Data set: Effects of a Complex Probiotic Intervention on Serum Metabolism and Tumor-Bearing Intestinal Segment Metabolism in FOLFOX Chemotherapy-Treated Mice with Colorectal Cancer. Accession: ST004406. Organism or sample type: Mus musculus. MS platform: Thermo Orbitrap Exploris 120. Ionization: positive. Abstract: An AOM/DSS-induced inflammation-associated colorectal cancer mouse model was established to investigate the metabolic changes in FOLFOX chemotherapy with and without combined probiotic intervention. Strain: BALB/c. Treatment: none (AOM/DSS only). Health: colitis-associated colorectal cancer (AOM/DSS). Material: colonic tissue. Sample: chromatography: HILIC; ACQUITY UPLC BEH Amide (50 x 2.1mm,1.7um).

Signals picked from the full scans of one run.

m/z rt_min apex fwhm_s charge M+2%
769.561 1.69 1.5e6 3 1 -
751.572 1.69 1.4e6 3 1 -
767.545 1.69 1.1e6 3 - -
379.295 1.69 7.8e5 4 - -
570.388 1.69 6.7e5 3 - -
132.102 1.69 6.6e5 27 - -
436.355 1.69 4.0e5 4 - -
586.362 1.69 3.6e5 3 - -
560.406 1.69 3.4e5 3 - -
418.316 1.69 3.1e5 3 - -
329.149 1.70 2.4e6 4 1 -
329.316 1.70 1.4e6 3 - -
81.290 1.70 1.3e6 3 - -
368.279 1.70 1.1e6 4 1 -
536.406 1.70 1.1e6 4 1 -
183.061 1.70 1.0e6 23 - -
81.066 1.70 9.5e5 3 - -
81.401 1.70 5.6e5 4 - -
598.387 1.70 4.2e5 5 - -
81.177 1.70 3.9e5 3 - -
600.400 1.70 3.2e5 3 - -
231.058 1.70 2.2e5 27 - -
522.390 1.71 1.4e6 3 1 -
546.391 1.71 1.1e6 4 1 -
77.951 1.71 1.1e6 3 - -
205.060 1.71 9.6e5 7 - -
358.295 1.71 6.3e5 8 - -
199.999 1.71 6.0e5 29 - -
826.504 1.71 5.8e5 3 - -
810.531 1.71 4.3e5 3 - -
302.214 1.71 3.5e5 3 - -
596.371 1.71 3.4e5 3 - -
356.279 1.71 3.3e5 5 - -
206.077 1.71 2.8e5 6 - -
720.589 1.71 2.8e5 30 - -
152.056 1.71 1.9e5 3 - -
139.988 1.71 1.9e5 20 - -
556.375 1.71 1.9e5 3 - -
78.398 1.72 2.9e6 3 - -
714.560 1.72 2.2e6 3 2 -
722.546 1.72 1.5e6 3 2 -
1065.847 1.72 1.4e6 2 2 -
80.618 1.72 9.7e5 3 1 -
761.629 1.72 9.5e5 3 1 -
726.056 1.72 8.3e5 3 - -
1085.329 1.72 7.7e5 3 - -
988.654 1.72 7.7e5 3 1 -
166.051 1.72 6.9e5 19 - -
82.393 1.72 6.6e5 3 - -
371.264 1.72 5.1e5 3 2 -
544.379 1.72 5.0e5 4 - -
716.060 1.72 5.0e5 3 - -
175.895 1.72 4.8e5 4 - -
558.331 1.72 4.8e5 4 - -
1004.626 1.72 4.1e5 3 - -
80.729 1.72 3.8e5 3 - -
781.548 1.72 3.7e5 5 - -
801.543 1.72 3.7e5 3 - -
412.291 1.72 3.6e5 4 - -
713.552 1.72 3.1e5 3 - -
746.607 1.72 3.1e5 5 - -
391.777 1.72 3.0e5 3 - -
176.146 1.72 2.3e5 3 - -
726.601 1.72 2.0e5 3 - -
200.023 1.72 1.9e5 11 - -
160.045 1.72 1.6e5 11 - -
532.375 1.74 2.6e6 4 1 -
723.542 1.74 1.9e6 4 1 -
704.512 1.74 1.3e6 3 - -
739.513 1.74 1.2e6 4 1 -
78.063 1.74 9.1e5 3 - -
542.358 1.74 8.9e5 3 - -
304.165 1.74 4.4e5 4 - -
383.789 1.74 4.2e5 3 2 -
811.607 1.74 3.0e5 4 - -
552.343 1.74 3.0e5 3 - -
687.541 1.74 2.4e5 3 - -
100.112 1.74 1.6e5 29 - -
606.293 1.75 9.7e5 3 - -
550.386 1.75 6.8e5 3 - -
76.618 1.75 6.5e5 3 - -
158.012 1.75 6.3e5 18 - -
711.543 1.75 5.8e5 3 - -
87.044 1.75 5.5e5 3 - -
78.285 1.75 5.5e5 5 - -
727.514 1.75 4.7e5 3 - -
837.535 1.75 3.6e5 3 - -
148.042 1.75 2.9e5 3 - -
76.730 1.75 2.7e5 3 - -
201.087 1.75 2.6e5 3 - -
518.360 1.76 2.3e6 3 1 -
178.133 1.76 2.3e6 4 1 -
566.321 1.76 2.0e6 3 - -
147.091 1.76 1.7e6 4 - -
516.342 1.76 1.5e6 3 1 -
590.320 1.76 1.2e6 3 - -
1013.726 1.76 1.1e6 3 - -
167.048 1.76 8.8e5 24 - -
532.315 1.76 8.4e5 3 - -
142.035 1.76 8.2e5 22 1 25
75.061 1.76 7.6e5 3 - -
126.591 1.76 2.5e5 3 - -
111.091 1.76 2.4e5 29 - -
330.263 1.76 2.2e5 3 - -
199.039 1.76 2.0e5 6 - -
126.022 1.76 2.0e5 27 - -
185.059 1.76 1.9e5 13 - -
141.006 1.76 1.9e5 29 - -
89.034 1.76 1.8e5 17 - -
548.369 1.77 2.0e6 3 1 -
514.327 1.77 1.9e6 3 - -
608.463 1.77 1.7e6 3 - -
1049.691 1.77 1.4e6 3 1 -
279.079 1.77 1.1e6 3 - -
199.001 1.77 9.7e5 32 - -
526.327 1.77 8.5e5 3 - -
104.992 1.77 5.2e5 25 - -
337.237 1.77 4.9e5 2 - -
130.159 1.77 4.4e5 25 - -
584.473 1.77 1.9e5 50 - -
971.681 1.78 2.8e6 3 - -
528.307 1.78 1.7e6 4 - -
342.263 1.78 8.2e5 4 - -
1182.908 1.78 6.8e5 3 - -
376.222 1.78 3.6e5 9 - -
493.370 1.78 1.8e5 5 - -
481.311 1.79 2.4e6 4 - -
530.323 1.79 2.2e6 3 1 -
969.664 1.79 2.2e6 3 - -
967.651 1.79 1.5e6 2 - -
955.648 1.79 1.4e6 3 - -
606.448 1.79 1.4e6 4 1 -
1025.689 1.79 1.0e6 3 - -
200.996 1.79 4.1e5 27 - -
1007.637 1.79 3.4e5 5 - -
222.055 1.79 2.2e5 15 - -
1001.690 1.80 2.8e6 3 1 -
538.396 1.80 2.5e6 3 1 -
106.632 1.80 1.9e6 3 - -
957.664 1.80 1.7e6 3 1 -
558.322 1.80 1.3e6 3 - -
831.693 1.80 1.2e6 4 1 -
120.087 1.80 8.9e5 4 - -
604.432 1.80 5.3e5 4 - -
155.013 1.80 3.2e5 5 - -
580.434 1.81 2.5e6 3 1 -
301.284 1.81 2.2e6 3 1 -
600.399 1.81 1.2e6 3 - -
627.532 1.81 1.2e6 3 - -
476.312 1.81 1.1e6 5 - -
546.305 1.81 9.8e5 3 - -
510.390 1.81 7.4e5 3 - -
116.079 1.81 6.2e5 3 - -
830.680 1.81 3.8e5 5 - -
707.595 1.81 3.7e5 6 - -
915.618 1.82 2.8e6 3 1 -
249.126 1.82 2.7e6 3 1 -
975.675 1.82 2.0e6 3 - -
941.634 1.82 1.5e6 3 - -
112.050 1.82 1.5e6 3 - -
498.288 1.82 4.1e5 4 - -
816.699 1.82 3.9e5 7 - -
401.275 1.82 3.5e5 3 - -
594.483 1.84 2.9e6 3 1 -
576.401 1.84 1.6e6 3 - -
745.584 1.84 1.2e6 3 - -
534.294 1.84 8.9e5 3 - -
500.255 1.84 8.5e5 2 - -
618.486 1.84 7.7e5 3 - -
100.179 1.84 7.7e5 3 - -
606.483 1.84 7.0e5 3 - -
516.299 1.84 5.5e5 5 - -
923.583 1.84 4.4e5 3 - -
786.654 1.84 3.7e5 3 - -
788.614 1.84 3.3e5 5 - -
480.308 1.85 2.5e6 3 - -
574.386 1.85 1.5e6 3 - -
97.400 1.85 1.3e6 3 - -
953.588 1.85 1.2e6 3 1 -
492.307 1.85 1.2e6 3 - -
747.600 1.85 1.0e6 3 - -
511.386 1.85 9.9e5 3 - -
887.585 1.85 9.6e5 3 - -
109.575 1.85 8.1e5 3 - -
614.451 1.85 7.5e5 3 - -
913.541 1.85 6.6e5 3 - -
829.677 1.85 6.1e5 7 - -
155.009 1.85 3.9e5 5 - -
758.624 1.85 3.3e5 3 - -
736.574 1.85 2.8e5 5 - -
184.133 1.85 2.2e5 3 - -
717.553 1.86 2.7e6 3 1 -
897.569 1.86 1.8e6 3 1 -
520.288 1.86 1.0e6 3 - -
483.364 1.86 1.0e6 2 - -
474.295 1.86 8.7e5 5 - -
79.953 1.86 8.7e5 2 - -
1005.629 1.86 8.5e5 4 - -
1140.863 1.86 7.6e5 3 1 -
266.284 1.86 6.3e5 3 - -
